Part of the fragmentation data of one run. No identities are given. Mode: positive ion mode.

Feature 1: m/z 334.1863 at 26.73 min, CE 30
Mz 253.8660, height 46.0
Mz 250.9364, height 47.4
Mz 232.9244, height 94.2
Mz 187.9773, height 32.7
Mz 169.0858, height 32.7
Mz 149.0237, height 67.9
Mz 133.0860, height 34.8
Mz 123.1181, height 34.9
Mz 115.0762, height 37.3
Mz 113.0602, height 70.7
Mz 111.1177, height 38.1
Mz 111.0812, height 49.2
Mz 109.0655, height 61.2
Mz 99.0445, height 48.3
Mz 97.0652, height 100.0
Mz 89.0604, height 36.5
Mz 69.0707, height 45.0
Mz 63.8914, height 32.1

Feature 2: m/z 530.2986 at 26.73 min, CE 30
Mz 387.2796, height 27.1
Mz 369.3366, height 20.1
Mz 369.2675, height 100.0
Mz 351.2561, height 23.6
Mz 291.7088, height 13.4
Mz 263.9666, height 14.2
Mz 261.1704, height 12.5
Mz 194.9793, height 21.5
Mz 123.1176, height 14.3

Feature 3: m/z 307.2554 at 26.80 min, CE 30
Mz 201.1757, height 5.7
Mz 200.1734, height 4.7
Mz 199.1692, height 3.7
Mz 113.1241, height 30.5
Mz 112.1208, height 72.9
Mz 111.1175, height 100.0
Mz 71.0773, height 4.4
Mz 70.0741, height 16.7
Mz 69.0708, height 38.6

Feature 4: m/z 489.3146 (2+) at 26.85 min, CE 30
Mz 905.4777, height 8.1
Mz 898.1207, height 7.3
Mz 856.9720, height 8.3
Mz 327.2524, height 7.3
Mz 177.1122, height 29.4
Mz 155.0993, height 10.1
Mz 149.1169, height 7.1
Mz 133.0863, height 85.9
Mz 124.0812, height 9.4
Mz 102.0676, height 11.8
Mz 101.0605, height 7.8
Mz 99.0447, height 8.2
Mz 91.5948, height 34.3
Mz 91.5886, height 9.2
Mz 89.0605, height 100.0
Mz 87.0448, height 16.4
Mz 80.0548, height 10.2
Mz 73.0294, height 7.6

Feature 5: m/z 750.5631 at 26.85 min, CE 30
Mz 750.5628, height 100.0
Mz 640.4723, height 10.1
Mz 415.7166, height 7.6
Mz 370.1748, height 8.5
Mz 145.9979, height 6.4
Mz 84.0670, height 5.7

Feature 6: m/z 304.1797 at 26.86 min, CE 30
Mz 199.1696, height 6.9
Mz 112.1207, height 8.3
Mz 111.1174, height 100.0
Mz 69.0707, height 26.5

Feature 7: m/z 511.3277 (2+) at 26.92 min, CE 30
Mz 465.5907, height 12.0
Mz 447.1410, height 11.3
Mz 409.8266, height 10.6
Mz 317.4466, height 11.6
Mz 220.0372, height 11.2
Mz 203.3121, height 10.2
Mz 177.1125, height 23.5
Mz 133.0865, height 61.8
Mz 123.0810, height 15.6
Mz 107.7207, height 10.7
Mz 106.5289, height 10.4
Mz 103.3865, height 10.1
Mz 97.0649, height 13.9
Mz 91.5951, height 15.9
Mz 91.5903, height 11.5
Mz 89.0605, height 100.0
Mz 80.0550, height 16.4
Mz 73.0289, height 11.1

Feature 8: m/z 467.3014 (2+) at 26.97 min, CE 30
Mz 490.9980, height 4.5
Mz 479.3803, height 4.7
Mz 283.1759, height 6.8
Mz 178.1160, height 4.4
Mz 177.1125, height 23.9
Mz 155.0995, height 7.5
Mz 133.0862, height 77.6
Mz 131.1066, height 4.5
Mz 124.0810, height 10.6
Mz 102.0681, height 9.5
Mz 91.5949, height 8.6
Mz 91.5896, height 5.4
Mz 90.0638, height 4.4
Mz 89.0605, height 100.0
Mz 87.0447, height 13.5
Mz 80.0554, height 15.4
Mz 73.0654, height 7.7
Mz 73.0292, height 5.9

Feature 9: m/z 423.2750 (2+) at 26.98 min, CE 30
Mz 672.6009, height 20.1
Mz 257.4552, height 22.5
Mz 251.0463, height 23.0
Mz 177.1121, height 30.2
Mz 149.0236, height 27.4
Mz 142.1479, height 15.8
Mz 133.0863, height 75.9
Mz 124.0808, height 23.0
Mz 122.2050, height 16.7
Mz 109.1024, height 18.7
Mz 102.0679, height 16.8
Mz 100.0403, height 17.4
Mz 91.5965, height 35.6
Mz 91.5905, height 31.8
Mz 89.0604, height 100.0
Mz 83.4051, height 16.6
Mz 74.1610, height 16.1
Mz 70.2293, height 17.1

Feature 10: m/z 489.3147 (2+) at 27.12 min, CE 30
Mz 834.8234, height 8.1
Mz 317.4341, height 6.6
Mz 221.5241, height 5.9
Mz 177.1129, height 27.9
Mz 146.0944, height 9.4
Mz 133.0863, height 82.2
Mz 102.0683, height 6.4
Mz 95.0866, height 6.7
Mz 91.5960, height 25.4
Mz 91.5896, height 23.5
Mz 89.0605, height 100.0
Mz 87.0447, height 15.1
Mz 80.0557, height 6.3

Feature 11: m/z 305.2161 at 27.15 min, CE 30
Mz 199.1695, height 7.3
Mz 112.1207, height 19.4
Mz 111.1174, height 100.0
Mz 69.0707, height 28.3

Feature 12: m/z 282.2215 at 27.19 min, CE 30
Mz 282.2214, height 100.0
Mz 239.0944, height 5.5
Mz 233.7374, height 5.2
Mz 225.0431, height 7.1
Mz 217.0228, height 5.1
Mz 203.7630, height 5.0
Mz 201.0925, height 5.9
Mz 174.9771, height 8.8
Mz 151.0291, height 6.5
Mz 149.0244, height 6.5
Mz 123.0809, height 5.4
Mz 121.1016, height 5.5
Mz 107.0859, height 5.4
Mz 53.9291, height 3.7

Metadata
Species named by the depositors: Reticulitermes speratus
Acquired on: Q Exactive
Sample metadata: organism: Reticulitermes speratus; isolate: KF_MT552; tissue: King food
